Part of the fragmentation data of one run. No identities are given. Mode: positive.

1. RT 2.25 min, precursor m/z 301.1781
strong (>30%): 301.1782
medium (5-30%): 147.1231 177.0732 183.1058 197.0112 197.1242 209.0773 258.1761 260.1649 285.1397 299.2043
weak (<5%): 142.0922 157.0989 224.0424 243.1790 297.1103 298.1295 299.1669

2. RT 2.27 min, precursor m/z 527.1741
strong (>30%): 527.1729
medium (5-30%): 128.0496 131.0859 149.0599 184.0979 199.0295 230.0511 260.1122 285.1032 295.1611 323.0887 329.1312 337.1084 354.6693 431.1066 465.1675 471.1960 524.2466

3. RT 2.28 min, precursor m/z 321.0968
strong (>30%): 139.0386 153.0540
medium (5-30%): 84.0817 135.0433 154.0586 159.0389 163.0356 183.0661 184.0711 191.0822 195.0677 209.0832 303.0881 321.0973
weak (<5%): 160.0534 174.0900 247.0820 319.0977

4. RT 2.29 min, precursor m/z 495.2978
strong (>30%): 495.2913
medium (5-30%): 120.0906 130.0820 155.1117 157.0759 209.0913 214.1405 225.0902 283.1487 288.1341 337.0974 391.6554 466.2722 475.1591 480.2526 492.1597 492.2159 493.2015

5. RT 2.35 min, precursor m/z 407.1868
strong (>30%): 407.1850
medium (5-30%): 86.0952 118.0760 163.0257 202.0795 226.1445 233.0705 242.1740 249.1117 268.9769 295.9816 311.1409 317.1134 356.1297 362.7166 391.1838 405.1808 405.2434

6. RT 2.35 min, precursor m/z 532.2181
strong (>30%): 473.1434 532.2189
medium (5-30%): 231.0603 265.0858 275.0907 297.1116 325.1055 342.1136 474.1504
weak (<5%): 143.0358 243.0620 260.0645 293.0704 295.0291 303.1500 337.1090 395.1003 503.6754

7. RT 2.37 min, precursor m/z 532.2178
strong (>30%): 473.1436 532.2178
medium (5-30%): 275.0912 297.1120 474.1471
weak (<5%): 231.0665 237.0915 250.0638 254.0923 293.0833 294.0896 323.1634 337.1108 342.1061 351.0862 458.1238 475.1491

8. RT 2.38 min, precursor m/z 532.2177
strong (>30%): 473.1445 532.2195
medium (5-30%): 247.0773 267.0613 275.0550 275.0913 297.1086 323.1584 327.0876 383.1145 458.1154 474.1446 475.1632 530.2098
weak (<5%): 299.1215 337.1078 342.1078 474.0782

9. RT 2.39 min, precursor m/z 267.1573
strong (>30%): 267.1549
medium (5-30%): 204.1387 215.0291 222.1120 223.0328 250.1030 251.1686
weak (<5%): 85.1068 127.0717 133.0606 136.1009 147.1156 178.0479 209.1202 214.1620 231.1766 233.0250 245.0628

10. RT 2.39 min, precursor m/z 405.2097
strong (>30%): 405.2129
medium (5-30%): 131.0495 134.0971 179.0695 202.0877 209.0689 221.0872 234.1019 267.1504 273.0699 337.0993 343.1598 347.1678
weak (<5%): 163.0677 247.0905 271.1020 285.0768 343.3669

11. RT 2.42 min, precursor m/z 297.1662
strong (>30%): 123.1174 202.1037 297.1702
medium (5-30%): 102.0924 109.0633 141.0670 149.0198 151.0761 172.0466 178.9986 183.0912 193.1398 197.0159 222.0773 251.0860 279.1695 281.0827 295.1052

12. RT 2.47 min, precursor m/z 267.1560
strong (>30%): 267.1545
medium (5-30%): 105.0374 181.1342 248.1668 249.1518
weak (<5%): 84.0434 125.0539 128.9815 161.0958 178.1407 207.0699 215.0186 226.0881 237.9161 240.0995 249.1106 258.1414 265.1026

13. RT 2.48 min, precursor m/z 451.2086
strong (>30%): 239.1230 451.2153
medium (5-30%): 147.0475 149.0621 165.0497 185.0255 197.0786 213.8203 229.0982 242.1368 252.0487 267.1213 301.0729 337.1085 347.1529 350.1152 351.1477 393.1796

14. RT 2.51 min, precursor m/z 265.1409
strong (>30%): 207.0989 265.1432
medium (5-30%): 105.0317 208.1005
weak (<5%): 96.0513 131.0478 133.0018 137.0770 142.0678 149.0981 153.1427 180.0974 195.0523 202.1192 209.1230 231.1438 247.0932 254.0641

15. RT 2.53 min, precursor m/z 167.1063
strong (>30%): 167.1091
medium (5-30%): 81.0680 84.9612 85.0659 102.9734 107.0847 109.0620 110.0629 122.1040 138.0945 143.0423 143.9938 149.0561 149.0789 149.0996 152.0410 163.0273 165.0260

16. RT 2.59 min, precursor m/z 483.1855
strong (>30%): 481.2613
medium (5-30%): 115.0360 187.0709 205.0847 206.0883 207.0979 221.0745 239.0907 285.0882 289.1718 303.1227 339.1357 408.1767 429.2638 476.1961 481.0642 481.1632 481.2235

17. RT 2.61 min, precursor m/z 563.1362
strong (>30%): 337.1033 563.1335
medium (5-30%): 164.0769 181.0579 192.1348 212.1259 231.0714 249.0741 251.1281 256.0495 261.0730 273.0268 323.1080 323.1526 337.0446 338.1051 551.8376 561.3223

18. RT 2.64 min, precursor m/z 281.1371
strong (>30%): 281.1354
medium (5-30%): 83.0623 124.0317 138.0330 138.0911 165.0528 166.1010 171.1401 177.9184 186.0642 188.0363 215.0614 216.0706 229.1355 235.1401 263.1729 265.1655 279.1196

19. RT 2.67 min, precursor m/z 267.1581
strong (>30%): 267.1562
medium (5-30%): 128.1089 144.1087 156.0780 179.1080 196.0954 205.1117 207.1495 209.1119 210.0524 249.1098 265.1464
weak (<5%): 101.0074 105.0471 146.9957 165.9942 183.1032 235.0566

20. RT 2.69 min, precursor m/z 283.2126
strong (>30%): 112.0859 283.2125
medium (5-30%): 99.0799 113.0890 121.0282 123.0420 215.0206 251.1239 265.1572
weak (<5%): 95.0850 108.0431 129.0536 137.0597 149.0556 165.0881 209.0773 213.1214 225.1071

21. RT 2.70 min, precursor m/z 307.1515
strong (>30%): 307.1492
medium (5-30%): 105.0337 123.0433 137.0545 139.0422 145.0491 145.0675 145.1028 199.0751 206.0975 249.1130 257.1958 262.1774 275.8690 288.1609 290.2029 305.0947 305.1328

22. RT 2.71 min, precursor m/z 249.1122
strong (>30%): 249.1122
medium (5-30%): 129.0680 171.0437 226.0484
weak (<5%): 117.0722 145.0643 146.0697 160.0854 161.0947 163.1102 171.0761 174.0652 187.0723 197.0173 198.0687 204.0768 215.0217 231.1035

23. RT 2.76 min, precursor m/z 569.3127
strong (>30%): 569.3163
medium (5-30%): 249.1142 267.1245
weak (<5%): 87.0465 149.0606 161.0548 183.0721 245.1387 250.1201 267.1535 287.1140 289.1157 307.1612 365.1335 367.2349 417.1524 567.2073 567.3009

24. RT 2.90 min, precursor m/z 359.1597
strong (>30%): 163.0747 359.1567
medium (5-30%): 86.0951 105.0333 121.0678 146.0535 155.1045 162.0605 177.0494 197.0450 199.1265 203.0528 204.0652 227.1737 317.0551 326.1037 343.2459 357.2143

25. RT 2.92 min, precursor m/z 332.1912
strong (>30%): 123.0426 149.0596
medium (5-30%): 107.0481 150.0618 165.0517 206.1173 222.1118 293.1838 332.1937
weak (<5%): 105.0321 207.1236 236.0630 250.1627 258.1685 277.1944 310.0838

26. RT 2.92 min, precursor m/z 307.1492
strong (>30%): 307.1512
medium (5-30%): 119.0488 126.0945 136.0800 153.0940 166.0893 180.0365 187.0381 187.0785 233.0841 239.0801 247.1867 261.1099 262.1169 263.0938 265.1446 305.1297 305.1842

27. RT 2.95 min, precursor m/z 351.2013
strong (>30%): 89.0597 133.0851 144.0755
medium (5-30%): 123.0397 163.0855 164.1033 166.0907 177.1065 188.1027 221.1362 231.1226 245.0646 264.1168 269.0761 287.1984 329.1904 349.1133 349.1679

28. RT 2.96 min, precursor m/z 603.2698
strong (>30%): 245.0693 263.0807 415.1644
medium (5-30%): 209.0488 227.0588 416.1661 433.1740
weak (<5%): 264.0849 417.1744

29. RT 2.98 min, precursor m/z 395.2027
strong (>30%): 395.2043
medium (5-30%): 271.1198
weak (<5%): 87.0451 168.0913 175.1409 200.0654 201.1348 211.1000 212.1117 212.1727 224.0983 226.1215 232.1004 245.0715 272.1290 341.2116 386.2028 393.1919

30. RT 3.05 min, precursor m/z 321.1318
strong (>30%): 257.1295 258.1140 303.1368 304.1195 321.1321
medium (5-30%): 107.0470 171.1023 190.0892 214.1246 215.0855 216.0966 230.1158 243.1098 244.1037 261.1017 285.1194 305.1200 319.1111

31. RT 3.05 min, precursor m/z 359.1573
strong (>30%): 163.0754 359.1595
medium (5-30%): 83.0509 98.0917 105.0328 124.0771 141.1027 151.0444 163.0391 204.0607 209.0504 213.1015 225.1160 235.1430 274.1236 309.2001 323.1139 357.1166

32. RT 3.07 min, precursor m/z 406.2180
strong (>30%): 406.2179
medium (5-30%): 89.0594 133.0833 166.0905 261.1017 262.1077 403.7102
weak (<5%): 144.0789 175.0993 177.1080 210.1161 263.1190 279.1327 331.1764 395.2313 403.2178 404.2134 404.7083

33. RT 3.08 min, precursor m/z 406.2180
strong (>30%): 406.2202
medium (5-30%): 89.0585 133.0841 166.0856 177.0845 177.1138 188.0679 233.1207 247.0252 261.1008 262.1039 279.1317 372.7367 389.2401 391.1573 391.2666 403.7128 404.2453

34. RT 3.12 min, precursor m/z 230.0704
strong (>30%): 105.0336 215.0230 230.0703
medium (5-30%): 106.0369 149.0595 150.0636 160.9908 163.0276 179.0025 181.0380 197.0117 225.0662
weak (<5%): 77.0378 145.0172 198.0166 207.0551 212.0979 216.0254

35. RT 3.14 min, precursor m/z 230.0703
strong (>30%): 105.0336 215.0226 230.0702
medium (5-30%): 106.0376 149.0584 150.0634 160.9908 163.0274 179.0025 197.0127 207.0540 225.0634
weak (<5%): 77.0396 95.0510 180.0031 181.0372 212.0997 216.0258

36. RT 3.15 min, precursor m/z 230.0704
strong (>30%): 105.0334 215.0228 230.0705
medium (5-30%): 106.0360 149.0592 150.0634 160.9915 163.0267 179.0017 181.0395 197.0117 198.0144 207.0561
weak (<5%): 95.0478 117.0031 216.0228 225.0653

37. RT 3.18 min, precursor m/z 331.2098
strong (>30%): 149.0595 331.2093
medium (5-30%): 230.0707 301.1185 329.1918
weak (<5%): 105.0308 121.0998 123.0466 128.0753 130.0671 139.1053 209.1022 227.1179 243.0460 255.1118 268.0752 283.1094 329.1400

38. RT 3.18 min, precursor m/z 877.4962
strong (>30%): 877.4981
medium (5-30%): 180.1013 365.0186 663.2157 664.2139 665.2162 874.5473
weak (<5%): 81.0312 217.0349 251.0533 267.0526 287.0524 323.1633 342.1431 366.0263 460.1342 708.9298 875.2418

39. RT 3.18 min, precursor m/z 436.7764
strong (>30%): 89.0597 133.0844 177.1115 221.1383 233.0822 283.0281
medium (5-30%): 124.0771 125.0858 155.1024 178.1230 180.0992 195.0118 225.1489 232.1304 234.0756 282.0262 419.1472 435.2049

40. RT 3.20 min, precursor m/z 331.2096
strong (>30%): 149.0597 331.2101
medium (5-30%): 150.0596 255.1129 329.1955
weak (<5%): 106.0409 107.0509 130.0683 161.0975 210.0910 225.0808 227.1339 230.0730 253.1031 297.1667 301.1038 315.1242 329.1540

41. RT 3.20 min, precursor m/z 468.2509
strong (>30%): 285.1606 344.1721 468.2480
medium (5-30%): 89.0613 133.0837 166.0883 177.1106 210.1187 212.1254 225.1382 232.1304 233.0720 261.1088 283.1476 343.1623 345.1747 461.2626 466.2890

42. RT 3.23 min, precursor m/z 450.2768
strong (>30%): 89.0599 133.0869 177.1108 221.1392
medium (5-30%): 80.0560 116.0692 124.0808 131.0690 149.0594 155.1004 175.0951 197.0157 199.1257 232.1339 297.1634 323.1168 351.1737 415.2587

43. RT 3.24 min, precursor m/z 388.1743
strong (>30%): 133.0640 177.0544 205.0479 238.1082 250.1070 370.1702 388.1783
medium (5-30%): 137.0586 163.0373 181.0506 193.0476 206.0523 241.1914 257.8340 282.0840 284.1228 313.1120 325.1127

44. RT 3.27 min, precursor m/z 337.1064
strong (>30%): 337.1045
medium (5-30%): 243.1129 257.1280 285.1229 303.1329 304.1383 335.1817
weak (<5%): 185.0712 198.0909 212.1100 214.1203 229.1041 229.1326 244.1177 258.1298 259.1362 286.1260 305.1445

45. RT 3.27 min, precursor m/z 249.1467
strong (>30%): 249.1460
medium (5-30%): 123.0603 160.0526 177.0707 207.1053 209.0679 214.0574 224.8946 229.0904
weak (<5%): 107.0848 125.0753 165.1169 177.0437 191.0523 193.1402 215.0215 216.1715 220.1013

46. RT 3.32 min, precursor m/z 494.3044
strong (>30%): 89.0589 133.0864 155.0970 177.1132
medium (5-30%): 80.0534 102.0644 124.0855 182.0981 199.1239 203.1062 206.0800 221.1390 303.0316 314.1203 435.2089 459.2520 491.2471 492.1825

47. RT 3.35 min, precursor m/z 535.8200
strong (>30%): 89.0603 133.0874 137.0582 144.0813 166.0924 177.1138 188.1044 307.1436 339.1291 525.3306 527.3121 527.8035 528.3160
medium (5-30%): 130.0645 254.1379 298.1800 307.0893 533.3423

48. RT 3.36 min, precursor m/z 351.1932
strong (>30%): 164.0711 182.0801
medium (5-30%): 83.0508 97.9534 124.0765 136.0764 149.0629 165.0775 183.0840 224.0883 349.1603 349.1978 349.2337
weak (<5%): 96.0814 125.1008 155.1081 285.0697 335.2350

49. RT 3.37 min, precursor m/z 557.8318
strong (>30%): 89.0589 133.0855 177.1116 549.3203 549.8201 557.8315
medium (5-30%): 144.0781 188.1036 210.1198 232.1263 254.1427 298.1707 546.8426 547.3372 550.3262 555.1996 555.3451 555.8560

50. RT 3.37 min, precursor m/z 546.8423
strong (>30%): 89.0598 337.1039
medium (5-30%): 133.0871 144.0777 166.0926 177.1114 188.1031 210.1152 221.1391 232.1310 233.0761 243.1466 338.1076
weak (<5%): 87.0440 254.1410 337.0541 339.1101 546.8417

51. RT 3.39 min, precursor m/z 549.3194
strong (>30%): 337.1042
medium (5-30%): 89.0584 133.0862 166.0923 188.1017 233.0778 338.1074
weak (<5%): 87.0457 177.1093 210.1185 221.1411 232.1305 337.0385 339.1147 549.3176

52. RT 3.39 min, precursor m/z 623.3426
strong (>30%): 466.2343 467.2400 591.3213 623.3439
medium (5-30%): 285.1592 299.1399 301.1554 311.1385 316.1112 337.1147 343.1678 344.1704 348.2033 468.2448 469.2578 498.1857 592.3239 621.2894

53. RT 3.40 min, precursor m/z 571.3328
strong (>30%): 89.0589 133.0853 166.0907 177.1120 188.1017 210.1174 365.1353
medium (5-30%): 134.0894 144.0790 184.0707 199.1261 221.1369 232.1331 254.1431 265.1635 560.3392 560.8484 571.3283

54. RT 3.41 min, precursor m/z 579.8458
strong (>30%): 89.0588 133.0850 177.1127 337.1053 571.3323 571.8395 579.8414
medium (5-30%): 188.1037 221.1411 232.1298 254.1405 267.1590 276.1581 371.1109 568.8633 569.3542 572.3376 577.3677

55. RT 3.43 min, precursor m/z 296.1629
strong (>30%): 124.0746 125.0831 211.1235 285.1589 296.1633
medium (5-30%): 110.0605 126.0885 134.0973 149.0585 164.0717 196.1015 212.1270 225.1399 235.1255 269.1272 270.1361 271.1450 294.2064

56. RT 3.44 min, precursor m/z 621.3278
strong (>30%): 373.1758 465.2249 466.2286 496.2456 589.3068 591.3273 621.3278
medium (5-30%): 299.1419 344.1740 346.1914 358.1561 374.1747 464.2180 467.2395 468.2485 497.2501 498.1813 590.3046

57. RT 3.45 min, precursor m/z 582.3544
strong (>30%): 87.0431 89.0604 133.0843 177.1135 199.1239 221.1399
medium (5-30%): 80.0547 102.0689 124.0782 131.0718 155.1010 243.1558 267.1526 313.1011 337.1001 579.2864 580.2862 580.3595

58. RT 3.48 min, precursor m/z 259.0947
strong (>30%): 259.0927
medium (5-30%): 105.0343 127.1104 135.0627 145.1041 166.0636 190.1071 201.0437 210.1106 211.1362 212.1990 215.0584 219.0623 228.1026 236.0546
weak (<5%): 109.0822 159.1155 207.1222

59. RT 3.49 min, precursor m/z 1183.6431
strong (>30%): 343.1652 591.3181 592.3207 593.3326
medium (5-30%): 344.1700 594.3358
weak (<5%): 345.1732 466.2339 467.2428 468.2489 469.2537

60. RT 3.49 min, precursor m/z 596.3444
strong (>30%): 343.1656 344.1723 345.1755 593.3322 594.3358
medium (5-30%): 211.1232 285.1599 346.1796 468.2491 469.2556 470.2634
weak (<5%): 212.1290 225.1387 271.1437 286.1633 596.3502

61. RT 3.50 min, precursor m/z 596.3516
strong (>30%): 343.1652 344.1722 345.1772 593.3324 594.3362
medium (5-30%): 211.1236 225.1378 271.1441 285.1602 346.1810 468.2485 469.2552 470.2638 471.2685 596.3514
weak (<5%): 166.0865 212.1298 286.1631

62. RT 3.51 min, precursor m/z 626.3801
strong (>30%): 89.0604 133.0866 177.1125 221.1356 243.1518
medium (5-30%): 87.0448 155.1002 175.0995 199.1246 309.2029 343.1634 344.1666 373.1760 468.2444 593.3322 623.3212 623.8422 626.3817

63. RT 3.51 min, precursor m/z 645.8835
strong (>30%): 89.0586 166.0918 177.1140 337.1091 645.8854
medium (5-30%): 87.0435 133.0862 149.0588 151.0416 167.0668 303.1664 591.3207 634.8952 635.9083 637.3810 643.4001 643.9041 644.2955

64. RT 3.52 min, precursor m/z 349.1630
strong (>30%): 349.1631
medium (5-30%): 125.0942 149.0632 181.0434 195.0642 198.0779 224.0896 226.0726 227.1183 232.2560 241.0921 255.1139 257.1263 283.1024 285.1067 285.1232 303.1367 304.1379

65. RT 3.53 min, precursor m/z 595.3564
strong (>30%): 343.1659 344.1715 345.1781 592.3221 593.3332 595.3491
medium (5-30%): 211.1233 285.1602 346.1833 468.2490 469.2558 470.2654 471.2699
weak (<5%): 166.0869 225.1384 271.1438

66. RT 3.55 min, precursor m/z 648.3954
strong (>30%): 337.1057
medium (5-30%): 89.0599 177.1101 338.1092 339.1248
weak (<5%): 102.0687 134.0886 601.2523

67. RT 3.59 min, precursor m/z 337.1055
strong (>30%): 337.1044
weak (<5%): 89.0593 108.0399 127.0814 138.0868 139.0446 164.0729 208.0982 209.0987 223.1291 252.1758 280.0411 291.1516 309.1628 319.2329 325.1578 335.1575 335.1815

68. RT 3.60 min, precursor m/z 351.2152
strong (>30%): 349.1645 351.2130
weak (<5%): 99.0452 120.0863 129.0589 145.1024 160.1132 167.1072 176.0592 197.0090 197.0821 201.1127 224.0935 261.1054 263.0967 309.1728 314.7791 348.8497

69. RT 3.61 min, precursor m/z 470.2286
strong (>30%): 345.1447 470.2287
medium (5-30%): 180.1011 346.1471
weak (<5%): 177.1128 240.1244 299.1375

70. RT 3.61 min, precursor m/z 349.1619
strong (>30%): 349.1617
medium (5-30%): 150.0904 257.1245 347.1942
weak (<5%): 139.1109 149.0595 153.9688 165.0955 182.1327 249.1465 253.1891 262.1230 263.0943 276.1054 305.1777 309.1133 330.1495 347.0762

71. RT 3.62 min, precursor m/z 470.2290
strong (>30%): 345.1447 470.2281
medium (5-30%): 180.1023 346.1478
weak (<5%): 177.1121 261.1070 317.1479 347.1431 468.3134

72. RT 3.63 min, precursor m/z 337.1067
strong (>30%): 337.1046
medium (5-30%): 335.1819
weak (<5%): 105.0345 112.0875 124.0729 127.0537 163.0344 164.1442 165.1044 166.1237 186.1106 227.1088 240.2816 243.1009 286.1267 289.0922 302.2218 307.2120

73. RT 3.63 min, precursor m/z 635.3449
strong (>30%): 342.1597 387.1938 388.2002 464.2158 465.2286 466.2341 467.2390 468.2512 589.3037 591.3173 635.3445
medium (5-30%): 269.1252 283.1472 299.1455 343.1685 348.2124 511.2711 590.2971

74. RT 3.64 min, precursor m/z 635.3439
strong (>30%): 387.1924 388.1944 464.2173 465.2261 466.2335 467.2418 589.3036 635.3436
medium (5-30%): 269.1292 343.1638 346.1924 357.1405 358.1519 468.2500 510.2533 511.2696 590.3047 591.3138

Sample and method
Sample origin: Homo sapiens
Acquired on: maXis
Preparation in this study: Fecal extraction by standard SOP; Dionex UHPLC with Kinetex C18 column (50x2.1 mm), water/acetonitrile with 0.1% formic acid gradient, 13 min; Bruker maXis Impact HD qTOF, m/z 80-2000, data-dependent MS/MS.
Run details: material: feces
Title: Danone fermentation study
